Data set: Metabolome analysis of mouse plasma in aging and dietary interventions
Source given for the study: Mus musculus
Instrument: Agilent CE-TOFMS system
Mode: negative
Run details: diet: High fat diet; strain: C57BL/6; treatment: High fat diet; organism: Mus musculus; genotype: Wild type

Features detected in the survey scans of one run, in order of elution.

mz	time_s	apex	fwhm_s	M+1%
92.133	1367	1.0e4	8	-
60.211	1368	6.1e3	5	-
92.190	1368	4.7e3	8	-
58.967	1368	4.5e3	10	-
61.144	1368	2.4e3	7	-
106.025	1368	1.8e3	4	-
118.710	1368	1.7e3	5	-
121.534	1368	1.6e3	7	-
124.040	1368	1.6e3	5	-
60.121	1368	8.8e3	7	-
119.834	1368	8.3e3	7	-
61.637	1369	1.6e3	5	-
60.582	1370	3.7e3	5	-
58.900	1370	4.1e3	7	-
61.213	1370	2.3e3	7	-
61.299	1370	2.1e3	3	-
60.618	1371	3.5e3	5	-
61.153	1371	2.5e3	11	-
94.991	1371	1.9e3	10	-
59.954	1372	7.3e3	5	-
62.056	1372	2.3e3	3	-
118.869	1372	1.5e3	4	-
194.984	1372	3.2e3	3	-
118.046	1372	1.7e3	6	-
92.133	1373	1.0e4	3	-
120.894	1374	2.5e3	7	-
120.779	1375	2.8e3	5	-
121.804	1375	1.4e3	9	-
60.116	1376	8.8e3	11	-
120.587	1376	3.3e3	6	-
120.715	1376	3.0e3	4	-
118.021	1376	1.9e3	4	-
123.989	1376	1.8e3	13	-
92.147	1376	1.0e4	6	-
144.991	1376	2.5e3	30	-
94.018	1377	4.1e3	13	-
61.774	1378	1.5e3	7	-
89.024	1378	1.4e3	12	-
194.984	1378	2.9e3	14	-
118.160	1378	1.8e3	8	-
60.419	1380	4.3e3	5	-
61.090	1380	3.2e3	7	-
62.027	1380	2.4e3	13	-
58.744	1380	4.0e3	8	-
121.227	1380	2.2e3	9	-
61.427	1380	1.9e3	3	-
120.173	1381	7.3e3	3	-
58.856	1381	4.1e3	9	-
60.618	1382	3.6e3	11	-
60.935	1382	2.5e3	5	-
121.624	1382	1.5e3	3	-
58.749	1383	4.1e3	5	-
61.163	1383	2.4e3	4	-
58.704	1384	4.0e3	5	-
58.914	1384	3.9e3	5	-
61.217	1385	2.4e3	4	-
60.166	1385	6.9e3	15	-
61.810	1385	1.5e3	5	-
118.463	1386	1.8e3	10	-
65.998	1386	1.5e3	37	-
92.548	1387	1.8e3	3	-
61.094	1387	3.1e3	9	-
61.472	1387	1.9e3	12	-
106.021	1387	1.8e3	31	-
77.022	1388	1.4e3	7	-
61.728	1389	1.5e3	5	-
92.133	1389	1.0e4	7	-
92.269	1389	3.7e3	14	-
92.447	1389	2.6e3	4	-
121.316	1389	2.0e3	5	-
61.363	1391	2.0e3	7	-
124.035	1391	1.7e3	9	-
118.723	1393	1.7e3	9	-
61.153	1393	2.5e3	3	-
118.071	1393	1.7e3	5	-
92.190	1394	4.8e3	5	-
106.025	1394	1.8e3	8	-
121.445	1394	1.8e3	7	-
59.819	1395	9.3e3	3	-
60.202	1395	6.3e3	6	-
60.718	1395	3.3e3	5	-
120.952	1395	2.6e3	9	-
60.387	1395	4.6e3	4	-
123.990	1397	1.5e3	11	-
144.995	1397	2.2e3	7	-
344.983	1397	1.4e3	7	-
121.765	1398	1.5e3	4	-
120.357	1399	4.4e3	5	-
92.654	1399	1.4e3	5	-
92.133	1400	1.0e4	7	-
58.633	1400	3.8e3	7	-
118.451	1400	1.8e3	6	-
60.184	1401	6.7e3	37	-
682.022	1401	1.6e3	49	-
61.719	1401	1.5e3	5	-
60.166	1401	6.6e3	11	-
118.932	1401	1.8e3	4	-
59.954	1402	7.7e3	6	-
194.984	1402	2.8e3	15	-
61.870	1402	1.4e3	6	-
61.089	1403	3.0e3	5	-
118.882	1403	1.6e3	8	-
58.937	1404	4.7e3	6	-
60.238	1405	5.7e3	3	-
60.863	1405	2.7e3	5	-
118.084	1405	1.8e3	8	-
94.991	1405	1.8e3	60	-
120.440	1405	4.2e3	5	-
118.141	1405	1.9e3	3	-
77.023	1405	1.8e3	9	-
123.989	1405	1.6e3	5	-
60.116	1406	9.0e3	9	-
144.991	1406	2.8e3	5	-
61.135	1406	2.6e3	6	-
121.304	1406	2.0e3	5	-
118.927	1406	1.9e3	6	-
119.988	1407	6.1e3	6	-
117.983	1407	1.7e3	7	-
58.687	1408	4.1e3	4	-
120.574	1408	3.5e3	5	-
60.749	1409	3.0e3	6	-
60.369	1410	4.7e3	8	-
92.190	1410	4.5e3	5	-
118.248	1410	2.0e3	10	-
59.877	1411	8.6e3	7	-
72.994	1411	1.5e3	33	-
120.414	1412	4.2e3	7	-
121.547	1412	1.7e3	8	-
344.977	1412	1.5e3	22	-
60.627	1413	3.2e3	5	-
150.048	1413	1.4e3	7	-
61.336	1413	1.9e3	7	-
92.626	1414	1.5e3	6	-
60.166	1415	6.8e3	11	-
61.399	1415	1.9e3	5	-
144.995	1415	2.4e3	15	-
61.787	1415	1.6e3	7	-
118.831	1416	1.6e3	8	-
59.949	1417	7.7e3	11	-
92.218	1417	4.0e3	5	-
682.027	1417	1.6e3	14	-
120.172	1418	7.3e3	37	-
121.329	1418	2.0e3	5	-
118.198	1418	1.9e3	3	-
121.432	1418	1.9e3	8	-
61.874	1418	1.4e3	5	-
120.210	1419	5.9e3	11	-
118.362	1419	2.0e3	6	-
106.021	1419	1.9e3	3	-
59.796	1419	1.0e4	8	-
61.513	1419	1.8e3	6	-
61.481	1419	1.8e3	10	-
58.856	1420	4.2e3	7	-
120.446	1420	4.2e3	5	-
60.940	1420	2.5e3	5	-
118.261	1420	2.0e3	5	-
120.843	1421	2.7e3	10	-
62.027	1421	2.4e3	13	-
60.840	1423	2.7e3	5	-
94.016	1423	4.7e3	96	-
61.417	1423	1.8e3	13	-
61.801	1424	1.4e3	6	-
59.823	1425	9.3e3	8	-
60.749	1425	3.2e3	8	-
121.201	1425	2.2e3	5	-
92.146	1425	1.0e4	5	-
92.245	1425	4.3e3	4	-
77.996	1425	4.1e3	71	-
60.667	1425	3.2e3	5	-
155.004	1425	1.9e3	176	-
118.927	1425	1.8e3	5	-
124.039	1425	1.6e3	4	-
65.999	1425	1.4e3	6	-
92.161	1426	9.4e3	9	-
92.224	1426	4.1e3	12	-
120.478	1426	4.0e3	5	-
61.258	1426	2.1e3	5	-
61.340	1426	2.1e3	3	-
118.964	1426	1.7e3	3	-
60.319	1427	5.1e3	9	-
58.669	1427	4.0e3	6	-
118.552	1427	1.9e3	4	-
118.850	1427	1.5e3	5	-
682.019	1427	1.5e3	3	-
61.828	1427	1.4e3	5	-
118.135	1428	1.9e3	3	-
61.404	1428	1.8e3	5	-
194.984	1429	2.9e3	43	-
59.890	1429	8.5e3	7	-
120.319	1429	4.8e3	5	-
123.993	1429	1.8e3	7	-
61.902	1430	1.4e3	5	-
92.133	1431	1.1e4	28	-
60.564	1431	3.8e3	6	-
61.349	1431	2.1e3	5	-
118.653	1431	1.9e3	7	-
121.945	1431	1.4e3	9	-
119.936	1431	6.8e3	11	-
144.995	1431	2.1e3	5	-
344.977	1431	1.5e3	33	-
120.498	1433	3.8e3	3	-
118.958	1433	1.6e3	4	-
120.173	1434	7.2e3	12	-
118.933	1435	1.6e3	5	-
60.166	1435	6.6e3	11	-
120.549	1435	3.7e3	4	-
294.981	1435	2.3e3	112	-
118.438	1435	1.9e3	7	-
92.604	1435	1.6e3	4	-
106.021	1436	1.8e3	23	-
120.383	1437	4.3e3	4	-
124.039	1437	1.5e3	7	-
61.163	1439	2.5e3	7	-
124.035	1439	1.6e3	5	-
118.539	1439	1.7e3	4	-
60.963	1440	2.3e3	9	-
118.160	1440	2.0e3	5	-
65.998	1440	1.5e3	13	-
61.491	1441	1.9e3	7	-
123.989	1441	1.8e3	7	-
92.593	1441	1.7e3	5	-
682.021	1441	1.6e3	30	-
60.917	1441	2.6e3	4	-
120.306	1442	4.9e3	4	-
118.787	1442	1.6e3	7	-
60.414	1443	4.4e3	5	-
144.995	1443	2.3e3	23	-
59.932	1445	7.7e3	9	-
118.362	1445	1.9e3	5	-
118.071	1445	1.8e3	9	-
121.547	1445	1.7e3	5	-
120.190	1445	7.3e3	5	-
60.166	1445	6.7e3	8	-
60.954	1445	2.4e3	6	-
123.993	1447	1.9e3	14	-
120.741	1447	3.0e3	6	-
121.855	1447	1.4e3	7	-
60.121	1448	8.9e3	4	-
62.024	1448	2.7e3	9	-
124.035	1448	1.6e3	8	-
62.056	1448	1.5e3	5	-
94.992	1449	1.7e3	4	-
118.964	1449	1.6e3	7	-
61.659	1449	1.6e3	5	-
92.162	1450	9.6e3	5	-
59.945	1450	7.6e3	5	-
61.354	1450	2.0e3	5	-
60.148	1451	7.2e3	7	-
61.865	1451	1.4e3	6	-
92.666	1451	1.4e3	7	-
59.950	1451	7.7e3	9	-
61.326	1451	2.2e3	6	-
61.609	1451	1.7e3	7	-
118.907	1451	1.5e3	3	-
60.184	1452	6.5e3	4	-
120.689	1452	3.0e3	4	-
92.615	1452	1.5e3	6	-
59.824	1453	9.5e3	7	-
60.120	1453	9.2e3	8	-
61.682	1453	1.6e3	9	-
120.173	1453	7.1e3	6	-
92.313	1453	3.4e3	7	-
61.162	1453	2.6e3	3	-
118.697	1453	1.6e3	6	-
61.089	1454	3.1e3	7	-
92.147	1455	1.1e4	5	-
59.913	1455	8.0e3	12	-
58.971	1455	4.5e3	6	-
106.025	1455	1.7e3	6	-
121.547	1455	1.6e3	3	-
120.447	1455	4.0e3	5	-
60.790	1455	2.8e3	5	-
120.881	1455	2.4e3	3	-
119.975	1456	6.3e3	7	-
120.612	1457	3.3e3	7	-
65.997	1457	1.4e3	13	-
94.995	1457	1.6e3	7	-
120.581	1458	3.4e3	7	-
118.666	1458	1.7e3	5	-
60.677	1459	3.2e3	5	-
60.727	1459	3.1e3	8	-
118.116	1459	2.0e3	8	-
123.993	1459	1.8e3	9	-
92.643	1459	1.5e3	5	-
58.919	1460	4.6e3	6	-
58.815	1460	4.1e3	6	-
144.991	1461	2.6e3	6	-
61.190	1461	2.4e3	6	-
92.268	1462	3.6e3	5	-
58.740	1463	4.5e3	7	-
60.500	1463	3.8e3	7	-
59.779	1463	1.0e4	5	-
61.792	1463	1.4e3	9	-
119.936	1464	6.6e3	5	-
121.393	1464	1.9e3	4	-
122.042	1465	2.5e3	7	-
61.591	1465	1.6e3	7	-
121.752	1465	1.5e3	5	-
120.849	1465	2.6e3	5	-
60.945	1465	2.5e3	5	-
144.995	1465	2.1e3	5	-
118.559	1465	1.9e3	8	-
118.786	1465	1.7e3	7	-
121.643	1466	1.6e3	4	-
150.047	1466	1.5e3	14	-
120.268	1469	5.3e3	10	-
194.989	1469	2.4e3	4	-
58.941	1469	4.6e3	6	-
61.253	1469	2.2e3	5	-
61.290	1469	2.1e3	5	-
60.410	1470	4.5e3	5	-
294.975	1470	2.0e3	7	-
106.025	1470	1.8e3	7	-
58.918	1471	3.9e3	5	-
121.304	1471	2.1e3	3	-
120.459	1471	4.0e3	5	-
119.872	1472	7.6e3	10	-
61.162	1472	2.5e3	9	-
62.028	1472	2.4e3	3	-
61.354	1472	1.9e3	7	-
61.852	1472	1.4e3	5	-
94.991	1473	1.9e3	31	-
92.604	1473	1.7e3	6	-
118.754	1474	1.7e3	6	-
106.021	1474	1.6e3	5	-
60.917	1475	2.7e3	5	-
61.655	1475	1.6e3	4	-
682.024	1475	1.6e3	15	-
61.089	1476	3.3e3	5	-
61.436	1476	1.8e3	5	-
61.828	1476	1.5e3	13	-
58.820	1477	4.1e3	7	-
118.539	1477	1.8e3	5	-
106.025	1477	1.6e3	5	-
123.993	1478	2.0e3	6	-
58.669	1479	3.8e3	5	-
120.561	1479	3.6e3	7	-
60.292	1481	5.5e3	7	-
61.358	1481	2.1e3	5	-
118.609	1481	1.8e3	4	-
118.881	1481	1.6e3	6	-
59.913	1481	7.7e3	6	-
61.117	1481	2.8e3	6	-
91.036	1481	2.3e3	9	-
77.022	1481	1.8e3	8	-
60.392	1482	5.0e3	8	-
61.504	1482	1.7e3	5	-
682.030	1482	1.6e3	8	-
60.129	1483	8.6e3	6	-
122.041	1483	2.7e3	10	-
121.304	1483	2.0e3	7	-
58.695	1484	4.2e3	5	-
60.527	1485	3.9e3	5	-
60.166	1485	6.9e3	26	-
58.824	1486	4.3e3	5	-
121.188	1487	2.3e3	5	-
61.774	1487	1.4e3	5	-
61.094	1487	3.3e3	16	-
682.024	1488	1.6e3	18	-
123.993	1488	1.5e3	5	-
60.840	1489	2.8e3	5	-
61.117	1489	2.7e3	3	-
118.413	1489	1.8e3	5	-
124.034	1489	1.7e3	13	-
194.988	1489	2.9e3	15	-
59.917	1490	8.0e3	4	-
60.373	1490	4.7e3	8	-
59.823	1491	9.4e3	4	-
120.651	1491	3.3e3	6	-
120.964	1491	2.5e3	4	-
120.920	1491	2.5e3	10	-
60.224	1493	6.0e3	6	-
120.434	1493	4.3e3	5	-
106.021	1493	1.7e3	7	-
60.772	1494	2.9e3	7	-
61.344	1494	2.0e3	4	-
61.381	1494	1.8e3	5	-
118.558	1494	1.7e3	9	-
118.059	1495	1.9e3	5	-
60.618	1496	3.4e3	5	-
61.208	1496	2.2e3	6	-
92.481	1496	2.0e3	3	-
118.926	1497	1.6e3	4	-
123.989	1497	1.6e3	11	-
118.628	1497	1.7e3	7	-
58.856	1498	4.1e3	7	-
144.991	1499	2.5e3	10	-
118.255	1499	2.0e3	3	-
124.035	1499	1.5e3	7	-
59.954	1499	7.4e3	6	-
121.136	1499	2.8e3	6	-
118.210	1499	2.0e3	5	-
106.025	1499	1.6e3	15	-
106.021	1500	1.8e3	11	-
62.066	1500	1.4e3	7	-
60.890	1501	2.6e3	9	-
120.836	1501	2.6e3	6	-
144.995	1501	2.0e3	5	-
60.229	1502	6.1e3	7	-
60.319	1502	5.4e3	5	-
